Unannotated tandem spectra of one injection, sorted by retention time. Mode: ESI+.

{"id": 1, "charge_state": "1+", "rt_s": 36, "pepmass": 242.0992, "msms": {"51.0240": 20, "54.9840": 19, "55.9312": 12, "56.0451": 9, "57.0565": 11, "59.0057": 14, "60.9857": 100, "68.0483": 25, "68.9874": 29, "71.0089": 9, "72.9374": 20, "93.0513": 7, "98.0624": 19, "131.0749": 5, "155.8954": 27, "183.0881": 23, "185.0141": 13}}

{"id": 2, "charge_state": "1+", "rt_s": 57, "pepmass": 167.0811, "msms": {"53.0278": 63, "54.0222": 100, "56.0364": 47, "56.9652": 11, "60.9731": 33, "66.0184": 24, "67.0269": 10, "77.0215": 27, "78.0159": 10, "79.0103": 13, "80.0336": 14, "89.0200": 24, "93.0144": 51, "107.0350": 22, "113.0178": 12, "116.0286": 22, "121.0489": 18}}

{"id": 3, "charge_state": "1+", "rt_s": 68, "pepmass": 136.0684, "msms": {"50.0075": 63, "51.0152": 85, "53.0308": 33, "55.0206": 44, "62.0069": 12, "63.0126": 10, "65.0038": 100, "65.0285": 37, "66.0115": 13, "92.0368": 13}}

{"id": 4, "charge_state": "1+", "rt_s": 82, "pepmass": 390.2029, "msms": {"56.0347": 36, "69.0486": 7, "70.0473": 10, "77.0175": 23, "79.0352": 7, "84.0210": 66, "84.0581": 8, "85.9814": 6, "86.0722": 10, "91.0291": 24, "93.0426": 16, "103.0257": 65, "103.9794": 6, "104.0299": 7, "119.0430": 5, "120.0476": 100, "120.0841": 7, "121.0505": 12, "151.9835": 4, "152.0623": 4, "158.0488": 5}}

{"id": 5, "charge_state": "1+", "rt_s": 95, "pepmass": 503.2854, "msms": {"55.0306": 9, "67.0267": 5, "70.0362": 28, "71.0387": 5, "72.0498": 9, "80.0141": 5, "84.0109": 17, "86.0611": 54, "91.0173": 11, "94.0389": 4, "95.0441": 5, "96.0378": 4, "103.0122": 34, "104.0129": 4, "120.0314": 100, "120.9812": 5, "121.0329": 6, "130.0114": 5, "132.9718": 4, "145.0391": 5, "382.1106": 4}}

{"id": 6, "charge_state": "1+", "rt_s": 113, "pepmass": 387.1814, "msms": {"77.0302": 40, "79.0458": 47, "91.0438": 5, "103.0420": 19, "105.0588": 100, "106.0605": 10}}

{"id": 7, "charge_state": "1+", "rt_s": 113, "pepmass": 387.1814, "msms": {"51.0176": 5, "65.0312": 4, "77.0297": 52, "79.0456": 33, "91.0434": 6, "103.0419": 35, "105.0572": 100}}

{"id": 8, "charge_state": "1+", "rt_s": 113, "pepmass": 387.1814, "msms": {"51.0167": 9, "77.0299": 34, "79.0459": 27, "80.0483": 5, "91.0452": 7, "103.0433": 28, "105.0584": 100, "106.0608": 17}}

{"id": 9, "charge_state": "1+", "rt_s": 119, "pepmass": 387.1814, "msms": {"51.0165": 5, "55.0477": 5, "69.0249": 5, "77.0297": 60, "79.0449": 44, "80.0478": 5, "91.0435": 6, "93.0584": 7, "103.0422": 16, "105.0581": 100, "106.0609": 13}}

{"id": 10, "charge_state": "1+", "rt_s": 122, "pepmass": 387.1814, "msms": {"51.0172": 10, "77.0297": 57, "78.0329": 5, "79.0450": 33, "80.0454": 4, "91.0437": 5, "103.0414": 18, "105.0582": 100, "106.0601": 8}}

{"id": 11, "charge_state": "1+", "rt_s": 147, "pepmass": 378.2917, "msms": {"55.0535": 28, "81.0555": 6, "92.0488": 21, "93.0574": 33, "107.0589": 20, "108.0620": 6, "117.0588": 6, "118.0526": 5, "119.0611": 14, "130.0650": 4, "166.0672": 11, "167.0734": 100, "168.0791": 46, "169.0820": 11, "183.0910": 24, "184.0995": 63, "185.1052": 13, "186.1085": 4, "195.0896": 10}}

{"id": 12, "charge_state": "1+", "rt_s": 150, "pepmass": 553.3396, "msms": {"55.0494": 15, "55.0633": 14, "57.0798": 100, "58.0446": 5, "58.0803": 7, "67.0645": 8, "69.0793": 7, "70.0810": 20, "71.0963": 29, "72.0624": 9, "72.0991": 11, "73.0388": 17, "81.0787": 8, "83.1001": 4, "88.0903": 12, "89.0741": 5, "95.0681": 5, "115.0697": 6, "153.0982": 12, "297.1694": 5, "311.3419": 15, "351.2127": 9}}

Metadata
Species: Antarctic bacteria
Instrument: Agilent QTOF
Preparation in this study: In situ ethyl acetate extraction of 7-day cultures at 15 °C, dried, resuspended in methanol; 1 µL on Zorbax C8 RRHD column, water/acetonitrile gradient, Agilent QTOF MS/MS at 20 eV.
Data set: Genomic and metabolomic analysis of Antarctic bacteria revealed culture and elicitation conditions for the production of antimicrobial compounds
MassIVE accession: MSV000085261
